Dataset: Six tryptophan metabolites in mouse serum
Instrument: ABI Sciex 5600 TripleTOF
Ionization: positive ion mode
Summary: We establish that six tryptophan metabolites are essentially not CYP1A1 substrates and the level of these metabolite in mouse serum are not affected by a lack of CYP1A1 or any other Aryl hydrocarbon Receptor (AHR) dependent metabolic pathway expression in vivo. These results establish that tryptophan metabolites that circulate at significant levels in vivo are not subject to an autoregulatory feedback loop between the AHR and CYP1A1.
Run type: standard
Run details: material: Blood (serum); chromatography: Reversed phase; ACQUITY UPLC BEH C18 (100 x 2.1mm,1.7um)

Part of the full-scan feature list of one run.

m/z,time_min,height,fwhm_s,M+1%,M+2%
293.8540,10.73,2.0e2,17,-,-
475.2896,10.73,1.7e2,45,-,-
267.1550,10.73,1.6e2,17,-,-
323.1483,10.73,1.5e2,52,-,-
533.3327,10.73,1.4e2,36,-,-
371.2096,10.73,1.2e2,24,-,-
195.1363,10.73,1.0e2,21,-,-
358.1992,10.73,9.8e1,29,-,-
258.1380,10.73,7.1e1,10,-,-
110.9600,10.81,1.1e2,76,-,-
293.8578,10.81,1.1e2,19,-,-
265.1800,10.81,9.7e1,36,-,-
62.0237,10.81,8.6e1,64,-,-
341.1581,10.81,7.1e1,21,-,-
476.3031,10.81,6.8e1,19,-,-
526.2912,10.85,3.2e2,43,-,-
415.2305,10.85,2.3e2,17,-,-
369.1959,10.85,1.5e2,36,-,-
445.2775,10.85,1.2e2,40,-,-
225.9115,10.85,1.1e2,57,-,-
337.1043,10.85,1.1e2,12,-,-
67.9980,10.85,9.6e1,26,-,-
139.9634,10.85,9.0e1,50,-,-
245.0992,10.85,9.0e1,14,-,-
390.2546,10.85,8.3e1,26,-,-
115.0758,10.85,7.6e1,26,-,-
335.1270,10.89,7.0e2,31,28,-
307.1515,10.89,3.9e2,12,-,-
303.8843,10.89,2.9e2,10,-,-
505.3335,10.89,2.7e2,12,-,-
186.9808,10.89,2.6e2,14,-,-
299.1826,10.89,2.6e2,10,-,-
541.3922,10.89,2.5e2,19,-,-
235.1280,10.89,2.5e2,19,-,-
267.1779,10.89,2.2e2,10,-,-
396.2571,10.89,2.0e2,19,-,-
237.1088,10.89,1.9e2,10,-,-
372.1020,10.89,1.8e2,55,-,-
277.1436,10.89,1.8e2,10,-,-
487.2868,10.89,1.8e2,24,-,-
311.1828,10.89,1.7e2,14,-,-
219.1749,10.89,1.6e2,14,-,-
325.2020,10.89,1.6e2,36,-,-
356.2767,10.89,1.5e2,17,-,-
130.1595,10.89,1.5e2,48,-,-
101.0596,10.89,1.2e2,71,-,-
209.1522,10.89,1.2e2,14,-,-
87.9241,10.89,1.0e2,55,-,-
109.9433,10.89,7.7e1,24,-,-
183.9615,10.89,7.3e1,14,-,-
227.1271,10.93,6.0e2,12,-,-
369.2253,10.93,8.7e1,14,-,-
261.1105,10.97,7.5e2,12,-,-
69.0100,10.97,1.2e2,33,-,-
169.1218,10.97,7.6e1,26,-,-
337.2261,11.05,2.4e2,17,-,-
371.2032,11.05,2.1e2,50,-,-
239.1624,11.05,1.5e2,12,-,-
333.1496,11.05,1.5e2,21,-,-
275.1631,11.05,1.5e2,81,-,-
512.3429,11.05,1.4e2,31,-,-
297.1679,11.05,1.3e2,26,-,-
353.2293,11.05,1.2e2,10,-,-
517.3011,11.05,9.5e1,48,-,-
272.1553,11.05,8.8e1,17,-,-
503.3166,11.05,6.8e1,14,-,-
139.0748,11.05,5.6e1,17,-,-
309.2258,11.09,5.4e2,12,10,-
125.9865,11.09,4.1e2,14,-,-
184.0585,11.09,4.0e2,57,-,-
307.1909,11.09,3.1e2,14,-,-
307.1531,11.09,3.0e2,10,-,-
848.5372,11.09,2.8e2,14,-,-
82.0139,11.09,2.4e2,14,-,-
349.1940,11.09,2.3e2,26,-,-
371.3155,11.09,2.1e2,10,-,-
321.1675,11.09,2.0e2,12,-,-
353.1597,11.09,1.9e2,36,-,-
369.1894,11.09,1.7e2,33,-,-
215.0886,11.09,1.6e2,14,-,-
158.0013,11.09,1.5e2,14,-,-
503.2904,11.09,1.5e2,19,-,-
347.1778,11.09,1.5e2,21,-,-
195.1021,11.09,1.5e2,12,-,-
191.1057,11.09,1.5e2,21,-,-
123.9649,11.09,1.4e2,38,-,-
56.0494,11.09,1.3e2,124,-,-
239.1286,11.09,1.3e2,26,-,-
112.0068,11.09,1.2e2,26,-,-
119.0871,11.09,1.0e2,29,-,-
111.0095,11.09,9.4e1,38,-,-
141.9359,11.09,6.5e1,24,-,-
233.1515,11.13,4.3e2,10,-,-
445.1226,11.17,6.3e1,24,-,-
368.2679,11.21,1.8e2,26,-,-
293.1726,11.21,1.1e2,14,-,-
356.2826,11.21,1.0e2,12,-,-
447.2924,11.25,4.2e2,36,39,-
437.2368,11.25,1.7e2,33,-,-
332.2151,11.25,1.6e2,38,-,-
309.2038,11.25,1.4e2,26,-,-
285.2796,11.25,1.4e2,36,-,-
311.2219,11.25,1.1e2,12,-,-
177.0894,11.25,1.0e2,26,-,-
355.0702,11.25,8.6e1,14,-,-
205.0852,11.25,7.8e1,10,-,-
277.1784,11.25,7.3e1,21,-,-
70.9911,11.25,5.9e1,31,-,-
409.2793,11.29,6.1e2,10,-,-
500.2770,11.29,5.3e2,10,-,-
373.1890,11.29,3.4e2,12,-,-
327.1788,11.29,3.0e2,24,-,-
221.1523,11.29,2.8e2,10,-,-
385.3455,11.29,2.7e2,10,-,-
544.3415,11.29,2.6e2,24,-,-
337.2216,11.29,2.5e2,12,-,-
251.1651,11.29,2.5e2,14,-,-
271.1152,11.29,2.5e2,19,-,-
323.1451,11.29,2.5e2,19,-,-
337.1625,11.29,2.3e2,12,-,-
327.0781,11.29,2.2e2,36,-,-
263.1646,11.29,2.1e2,19,-,-
374.2237,11.29,2.0e2,38,-,-
320.1669,11.29,1.8e2,36,-,-
219.8985,11.29,1.8e2,21,-,-
184.8855,11.29,1.8e2,12,-,-
109.1006,11.29,1.7e2,7,-,-
257.2487,11.29,1.5e2,52,-,-
193.1218,11.29,1.5e2,19,-,-
302.1653,11.29,1.4e2,26,-,-
125.0938,11.29,1.4e2,62,-,-
153.1274,11.29,1.4e2,71,-,-
69.0127,11.29,1.3e2,21,-,-
181.1226,11.29,9.2e1,19,-,-
271.0942,11.33,7.2e2,14,-,-
171.1380,11.33,1.3e2,33,-,-
339.2176,11.33,9.8e1,14,-,-
223.9895,11.33,8.2e1,14,-,-
381.1891,11.37,1.2e2,50,-,-
511.3480,11.41,1.5e2,38,-,-
249.1845,11.41,1.4e2,57,-,-
347.1868,11.41,9.0e1,26,-,-
148.9327,11.41,8.6e1,52,-,-
174.9563,11.41,8.1e1,26,-,-
122.9636,11.45,7.3e2,525,-,-
316.1769,11.45,4.0e2,10,-,-
253.1817,11.45,3.6e2,24,-,-
393.2984,11.45,3.2e2,17,-,-
459.2581,11.45,3.0e2,19,-,-
251.1260,11.45,2.7e2,24,-,-
258.8872,11.45,2.4e2,105,-,-
149.0233,11.45,2.3e2,24,-,-
256.0785,11.45,1.8e2,17,-,-
235.1665,11.45,1.5e2,71,-,-
101.9628,11.45,1.5e2,40,-,-
301.1401,11.45,1.5e2,48,-,-
80.0494,11.45,1.2e2,59,-,-
308.2094,11.45,1.1e2,19,-,-
169.1235,11.45,1.1e2,17,-,-
295.1899,11.45,1.1e2,19,-,-
139.1110,11.45,1.0e2,57,-,-
151.0351,11.45,8.7e1,21,-,-
359.2044,11.48,9.1e2,10,-,-
128.9510,11.48,5.1e2,131,-,-
197.0786,11.48,3.6e2,74,-,-
454.3038,11.48,2.9e2,12,-,-
373.1835,11.48,2.6e2,19,-,-
253.1789,11.48,2.5e2,12,-,-
396.2614,11.48,2.4e2,17,-,-
144.9826,11.48,2.3e2,12,-,-
240.1953,11.48,2.0e2,12,-,-
207.1377,11.48,1.9e2,14,-,-
233.0784,11.48,1.8e2,24,-,-
323.1502,11.48,1.8e2,21,-,-
293.8546,11.48,1.7e2,43,-,-
87.9361,11.48,1.5e2,31,-,-
317.1400,11.48,1.4e2,21,-,-
135.9257,11.48,1.4e2,43,-,-
325.1645,11.48,1.3e2,33,-,-
151.1114,11.48,1.3e2,67,-,-
109.9437,11.48,1.3e2,19,-,-
134.0809,11.48,1.1e2,52,-,-
390.2583,11.48,1.1e2,19,-,-
275.1268,11.52,9.3e1,10,-,-
785.5939,11.56,1.9e2,26,-,-
91.0134,11.56,1.0e2,76,-,-
429.2457,11.60,1.9e2,31,-,-
167.1066,11.60,1.6e2,29,-,-
475.2869,11.60,1.5e2,24,-,-
261.1302,11.60,1.4e2,40,-,-
293.1349,11.60,1.1e2,36,-,-
209.1533,11.60,8.3e1,48,-,-
245.0992,11.60,5.7e1,12,-,-
313.1606,11.64,4.1e2,26,-,-
341.1594,11.64,3.7e2,19,-,-
371.2056,11.64,3.3e2,33,-,-
388.2489,11.64,3.1e2,21,-,-
503.3068,11.64,2.9e2,26,-,-
365.1954,11.64,2.4e2,33,-,-
476.2951,11.64,2.3e2,17,-,-
470.3295,11.64,2.3e2,21,-,-
372.1038,11.64,2.0e2,24,-,-
264.1614,11.64,1.1e2,21,-,-
91.5043,11.64,1.1e2,31,-,-
223.9890,11.64,1.1e2,26,-,-
195.1373,11.64,9.9e1,26,-,-
356.2811,11.64,8.0e1,12,-,-
153.0524,11.64,7.9e1,24,-,-
69.0450,11.64,7.6e1,12,-,-
279.1586,11.68,2.5e2,45,-,-
383.1840,11.72,4.6e2,19,-,-
175.1478,11.72,1.7e2,12,-,-
287.1433,11.72,1.1e2,24,-,-
245.0785,11.72,9.6e1,29,-,-
186.9802,11.72,9.1e1,26,-,-
211.1691,11.76,4.4e2,19,-,-
268.1892,11.76,3.7e2,17,-,-
193.1588,11.76,2.8e2,21,-,-
266.1521,11.76,2.3e2,21,-,-
418.2459,11.76,1.4e2,21,-,-
395.2657,11.76,1.4e2,14,-,-
125.9625,11.76,1.2e2,21,-,-
213.1465,11.76,1.0e2,26,-,-
311.1841,11.80,2.7e2,12,-,-
223.1318,11.80,2.0e2,12,-,-
410.2770,11.80,1.6e2,33,-,-
307.1555,11.80,1.5e2,24,-,-
302.1655,11.80,1.2e2,19,-,-
253.9069,11.80,1.1e2,26,-,-
375.1818,11.80,1.1e2,12,-,-
426.3069,11.80,1.1e2,17,-,-
70.9908,11.80,7.9e1,29,-,-
158.1535,11.84,9.2e2,10,-,-
255.0592,11.84,4.8e2,14,-,-
172.9768,11.84,3.7e2,36,-,-
332.2116,11.84,3.1e2,10,-,-
349.1823,11.84,2.6e2,10,-,-
371.3176,11.84,2.6e2,10,-,-
336.1304,11.84,2.4e2,24,-,-
279.0941,11.84,2.3e2,24,-,-
275.8922,11.84,1.8e2,19,-,-
417.2073,11.84,1.6e2,17,-,-
211.0941,11.84,1.4e2,29,-,-
230.8910,11.84,1.3e2,29,-,-
55.0082,11.92,3.0e2,43,-,-
317.1965,11.92,1.5e2,14,-,-
163.0756,11.92,1.2e2,17,-,-
393.2120,12.00,2.7e2,26,-,-
225.1485,12.00,2.2e2,38,-,-
357.1891,12.04,4.0e2,26,-,-
311.2205,12.04,3.5e2,52,-,-
503.2959,12.04,3.1e2,12,-,-
142.9654,12.04,3.1e2,24,-,-
313.9061,12.04,2.8e2,57,-,-
237.1464,12.04,2.5e2,7,-,-
236.9395,12.04,2.5e2,43,-,-
61.0071,12.04,2.4e2,26,-,-
465.2093,12.04,2.1e2,10,-,-
69.9933,12.04,1.7e2,133,-,-
296.2571,12.08,1.2e3,10,-,-
281.0518,12.08,8.6e2,10,-,-
194.1184,12.08,3.2e2,33,-,-
293.2007,12.08,3.1e2,40,-,-
437.2369,12.08,3.1e2,10,-,-
505.3319,12.08,2.9e2,19,-,-
415.2519,12.08,2.7e2,21,-,-
185.0785,12.08,2.1e2,45,-,-
339.0548,12.12,9.0e2,7,-,-
255.1188,12.12,3.2e2,29,-,-
476.3089,12.12,2.9e2,21,-,-
239.0893,12.12,2.8e2,29,-,-
209.9342,12.12,2.7e2,21,-,-
367.2090,12.16,3.1e2,24,-,-
277.1774,12.16,2.6e2,19,-,-
263.1626,12.16,2.1e2,26,-,-
484.3495,12.20,4.0e2,17,-,-
525.3640,12.20,3.2e2,21,-,-
281.1736,12.20,3.2e2,40,-,-
373.1888,12.20,3.1e2,17,-,-
384.2975,12.20,2.7e2,21,-,-
299.1853,12.20,2.6e2,24,-,-
323.1838,12.20,2.5e2,19,-,-
320.1664,12.20,2.1e2,14,-,-
211.0949,12.20,1.9e2,19,-,-
308.2067,12.24,4.3e2,21,-,-
479.3318,12.24,3.9e2,19,-,-
288.2525,12.24,2.8e2,19,-,-
337.1998,12.24,2.5e2,21,-,-
243.8845,12.24,2.5e2,31,-,-
332.2081,12.28,1.3e3,7,-,-
287.1492,12.28,8.3e2,14,-,-
431.2629,12.28,8.3e2,29,-,-
113.0594,12.28,6.0e2,14,-,-
425.3125,12.28,4.3e2,31,-,-
279.1591,12.28,4.0e2,19,-,-
195.1012,12.28,1.6e2,26,-,-
149.0232,12.32,9.9e2,10,-,-
426.3071,12.32,3.1e2,29,-,-
445.2450,12.32,1.9e2,19,-,-
372.3633,12.36,2.0e2,17,-,-
191.1271,12.36,1.8e2,52,-,-
365.2782,12.40,7.0e2,10,-,-
590.3241,12.40,4.3e2,10,-,-
325.2012,12.40,4.2e2,24,-,-
291.1941,12.40,3.2e2,29,-,-
376.2339,12.40,2.6e2,10,-,-
524.3046,12.44,8.8e2,12,-,-
368.1866,12.44,6.6e2,24,-,-
529.2610,12.44,6.3e2,12,-,-
770.5645,12.44,4.2e2,19,-,-
409.2206,12.44,3.7e2,21,-,-
395.2632,12.44,3.5e2,19,-,-
385.3473,12.44,3.4e2,43,-,-
756.1482,12.44,3.3e2,21,-,-
352.2175,12.44,2.8e2,17,-,-
512.3462,12.44,2.6e2,36,-,-
371.2050,12.44,2.4e2,19,-,-
365.1912,12.44,2.2e2,31,-,-
527.2991,12.47,1.4e3,10,-,-
916.5152,12.47,2.2e2,19,-,-
125.9644,12.47,1.6e2,24,-,-
393.2270,12.51,5.9e2,17,-,-
239.1630,12.51,4.1e2,19,-,-
295.2264,12.51,3.2e2,33,-,-
295.1919,12.51,2.7e2,19,-,-
467.3218,12.55,2.5e2,19,-,-
319.1947,12.55,2.3e2,17,-,-
417.2443,12.55,2.3e2,19,-,-
503.2987,12.59,5.9e2,17,-,-
353.2309,12.59,5.9e2,21,-,-
287.1470,12.59,4.3e2,24,-,-
293.1718,12.59,2.3e2,12,-,-
504.3449,12.63,5.9e2,29,-,-
811.5950,12.63,5.7e2,17,-,-
392.2868,12.63,4.4e2,43,-,-
333.2037,12.63,4.3e2,40,-,-
309.2285,12.63,3.6e2,29,-,-
313.2363,12.63,3.3e2,21,-,-
368.2643,12.63,3.2e2,21,-,-
307.1888,12.63,2.5e2,45,-,-
255.1210,12.63,2.3e2,67,-,-
829.5504,12.67,8.7e2,17,-,-
770.0621,12.67,5.0e2,17,-,-
814.5608,12.67,4.6e2,10,-,-
415.2491,12.67,4.3e2,33,-,-
335.2193,12.67,4.1e2,55,-,-
128.9570,12.67,3.8e2,17,-,-
899.4973,12.67,3.8e2,24,-,-
100.9562,12.67,2.9e2,57,-,-
99.9687,12.67,2.5e2,48,-,-
193.1584,12.67,2.3e2,36,-,-
311.1846,12.71,1.4e3,12,-,-
432.2814,12.71,4.8e2,14,-,-
221.1535,12.71,3.7e2,21,-,-
85.9407,12.71,2.8e2,74,-,-
327.0086,12.75,1.4e3,7,-,-
126.9635,12.79,6.3e2,185,-,-
335.1226,12.79,4.3e2,21,-,-
772.5593,12.83,9.8e2,19,-,-
349.2025,12.83,6.3e2,31,-,-
594.3745,12.83,5.0e2,12,-,-
367.2673,12.83,5.0e2,38,-,-
837.5420,12.83,4.4e2,19,-,-
936.5359,12.83,4.1e2,21,-,-
184.9860,12.83,3.5e2,55,-,-
794.5712,12.87,1.2e3,24,-,-
401.2173,12.87,5.4e2,19,-,-
865.5349,12.91,1.3e3,19,-,-
840.5126,12.91,1.2e3,19,69,-
820.5337,12.91,1.1e3,12,-,-
351.2145,12.91,1.1e3,43,-,-
886.5116,12.91,6.8e2,21,-,-
803.5432,12.95,9.1e2,29,-,-
126.9645,12.95,8.6e2,21,-,-
327.2152,12.95,8.6e2,24,-,-
777.5488,12.95,7.7e2,17,-,-
355.2442,12.95,6.8e2,21,-,-
882.5738,12.95,6.7e2,26,-,-
217.1054,12.95,6.2e2,19,-,-
266.1730,12.95,5.9e2,36,-,-
392.2783,12.95,5.6e2,19,-,-
367.2104,12.95,4.9e2,33,-,-
321.2413,12.95,4.7e2,26,-,-
788.5235,12.95,4.6e2,12,-,-
766.5433,12.99,1.5e3,31,-,-
881.4854,12.99,1.1e3,14,-,-
590.3229,12.99,1.0e3,38,-,-
873.5335,12.99,9.4e2,14,-,-
409.2529,12.99,8.2e2,21,-,-
309.2054,12.99,5.6e2,50,-,-
182.9621,12.99,4.4e2,52,-,-
186.2219,12.99,4.3e2,43,-,-
150.1275,12.99,4.2e2,45,-,-
383.3679,13.03,1.3e3,69,-,-
814.5525,13.03,8.2e2,14,-,-
650.4413,13.03,6.8e2,38,-,-
595.2555,13.03,5.2e2,24,-,-
875.5650,13.03,5.0e2,33,-,-
291.1940,13.03,4.9e2,10,-,-
889.5148,13.07,6.7e2,21,-,-
